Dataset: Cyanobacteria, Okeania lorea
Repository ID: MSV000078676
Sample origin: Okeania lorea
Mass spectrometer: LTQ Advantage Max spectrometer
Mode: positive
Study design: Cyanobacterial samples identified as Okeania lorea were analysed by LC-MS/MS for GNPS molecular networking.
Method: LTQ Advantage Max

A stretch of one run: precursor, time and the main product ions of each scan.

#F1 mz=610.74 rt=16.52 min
601.315 60
592.120 37
582.905 29
580.958 46
580.019 81
579.346 60
567.352 100
566.290 48
565.480 43
547.333 31
538.122 28
483.138 79
476.961 27
421.378 39

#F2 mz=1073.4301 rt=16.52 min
1056.318 100
1055.326 84
1038.433 10
1029.226 20
895.473 7
894.433 27
877.597 12
876.302 24
811.231 12
809.402 28
791.398 17
569.282 11
505.524 6
455.213 7

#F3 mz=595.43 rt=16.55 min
585.687 30
579.587 100
577.554 79
576.033 80
567.686 72
564.364 38
531.062 67
507.357 41
496.308 35
495.139 50
481.368 28
456.208 31
398.186 28
277.149 63

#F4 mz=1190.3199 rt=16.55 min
1060.356 100
1042.378 4
899.319 18
881.294 22
828.304 3

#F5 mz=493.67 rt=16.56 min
484.403 9
479.424 15
412.678 100
403.936 18
384.178 15
376.178 18
370.890 7
370.137 24
355.161 12
327.212 8
253.247 13
237.068 20
191.171 9
180.130 14

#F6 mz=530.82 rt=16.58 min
522.393 5
521.526 79
516.883 4
516.263 4
512.575 3
508.803 14
507.812 10
495.156 4
442.030 4
440.974 100
431.938 5
405.447 12
251.046 4
180.058 11

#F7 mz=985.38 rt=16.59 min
968.438 12
967.553 15
857.563 8
840.808 8
839.636 100
838.719 12
806.308 23
749.340 37
631.404 20
613.417 12
497.199 48
489.361 8
354.971 14
352.242 9

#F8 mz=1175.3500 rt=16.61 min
1157.137 17
1156.314 30
1138.456 25
1129.955 18
1114.636 32
1050.869 22
1046.376 40
1045.240 100
1028.612 16
884.540 49
867.345 12
862.168 11
796.286 13
795.373 17

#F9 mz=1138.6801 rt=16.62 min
1119.487 6
1012.702 8
1011.623 35
1010.695 100
1010.055 49
1008.851 4
964.595 9
906.575 6
635.420 13
634.393 8
526.385 4
525.354 4
508.363 6
507.356 5

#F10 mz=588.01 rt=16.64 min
578.328 34
571.361 37
570.267 100
569.109 19
543.163 87
533.116 21
528.578 21
522.571 59
509.491 55
506.843 32
461.370 72
459.499 21
455.336 24
246.260 36

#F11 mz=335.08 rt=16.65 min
326.376 18
320.242 44
319.042 19
317.885 28
317.246 100
307.258 19
299.104 36
293.225 27
290.303 47
251.017 35
235.002 31
221.246 37
181.093 27
165.161 19

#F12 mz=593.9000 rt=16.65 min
577.180 23
576.394 60
575.387 100
529.282 45
528.559 32
523.386 28
493.257 21
479.409 58
478.455 78
461.433 52
450.149 19
443.379 25
389.191 23
375.127 50

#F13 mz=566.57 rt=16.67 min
557.132 40
552.272 17
551.645 32
549.450 30
547.747 17
543.712 20
535.294 23
509.676 16
507.428 58
501.289 29
494.494 47
493.593 100
422.356 18
339.250 15

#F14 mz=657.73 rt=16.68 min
639.425 10
638.796 4
625.249 4
614.441 19
613.370 100
612.069 3
611.313 26
597.317 4
585.482 10
584.449 24
583.425 20

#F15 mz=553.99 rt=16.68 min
545.426 47
535.400 74
528.785 36
525.658 56
493.955 34
492.402 53
490.190 43
484.288 34
483.401 62
450.310 43
390.372 56
349.429 59
237.092 100
236.197 96

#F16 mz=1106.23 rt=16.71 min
1087.633 100
1077.273 100
1061.292 50
974.496 41
958.691 61
943.526 40
896.292 46
863.484 61
862.761 77
846.504 64
845.377 56
658.281 86
642.619 35
628.560 71

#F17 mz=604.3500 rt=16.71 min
595.651 4
589.339 7
588.667 4
586.691 5
585.937 12
585.099 9
572.374 5
571.600 5
568.679 6
558.022 6
540.966 8
540.155 100
539.130 30
529.838 6

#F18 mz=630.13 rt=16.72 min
621.452 14
620.431 100
612.436 21
611.316 84
610.564 12
608.311 17
607.412 88
599.053 28
598.185 60
585.391 39
568.445 12
564.450 30
557.207 20
540.472 13

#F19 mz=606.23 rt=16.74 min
596.929 4
543.192 5
541.840 99
541.142 100
532.593 10
527.557 6
461.346 5
460.681 5

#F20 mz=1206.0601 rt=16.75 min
1186.373 4
1076.399 16
1075.403 100
1074.520 27
1073.574 3
1057.396 4
914.375 20
913.407 9
912.563 4
897.377 3
896.364 22
895.389 12
894.599 4

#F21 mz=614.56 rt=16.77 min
549.187 100
548.406 9
468.936 3
468.234 3

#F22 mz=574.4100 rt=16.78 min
565.777 13
564.992 100
559.898 36
556.201 22
553.002 14
552.396 17
551.679 40
541.849 14
534.228 8
530.181 8
529.422 17
524.089 12
497.041 12
485.246 12

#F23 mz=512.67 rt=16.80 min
504.171 35
503.219 46
502.595 34
494.441 53
483.341 41
469.299 29
468.260 34
467.219 24
454.376 32
452.323 42
388.473 39
370.383 100
342.046 21
159.166 38

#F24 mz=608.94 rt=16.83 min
599.906 20
599.123 21
591.187 41
590.046 27
580.440 18
579.757 39
565.485 71
562.184 12
549.979 11
549.229 85
544.045 36
543.273 100
528.416 11
184.104 23

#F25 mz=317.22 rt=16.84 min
299.118 100
281.188 18
275.188 17
271.222 10
259.160 13
257.158 38
253.245 8
241.103 9
239.196 14
233.215 8
229.259 12
219.117 15
203.251 8
177.078 13

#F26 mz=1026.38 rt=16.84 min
1007.308 5
989.340 4
846.285 14
845.407 4
828.275 13
827.455 4
603.185 5
602.205 100
601.277 73
489.206 9
488.136 8
357.221 5

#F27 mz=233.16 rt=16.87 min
215.084 100
205.187 9
191.238 5
189.130 6
187.141 71
177.129 12
173.056 5
163.132 4
159.137 20
151.034 9
145.179 7
133.130 8
119.078 4
81.023 4

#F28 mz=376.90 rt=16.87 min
368.435 9
363.305 11
361.226 10
359.091 100
358.048 26
348.112 16
345.274 16
316.266 56
299.163 30
292.865 11
281.218 10
275.969 13
275.169 12
257.224 21

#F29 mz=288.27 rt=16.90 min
227.241 4
184.200 4
173.104 76
131.085 51
117.036 100

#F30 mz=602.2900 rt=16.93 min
584.110 5
583.266 10
536.991 16
489.225 7
488.128 24
374.797 6
357.336 20
347.224 8
346.007 8
345.053 100
289.110 74
271.013 79
229.017 10
198.894 11
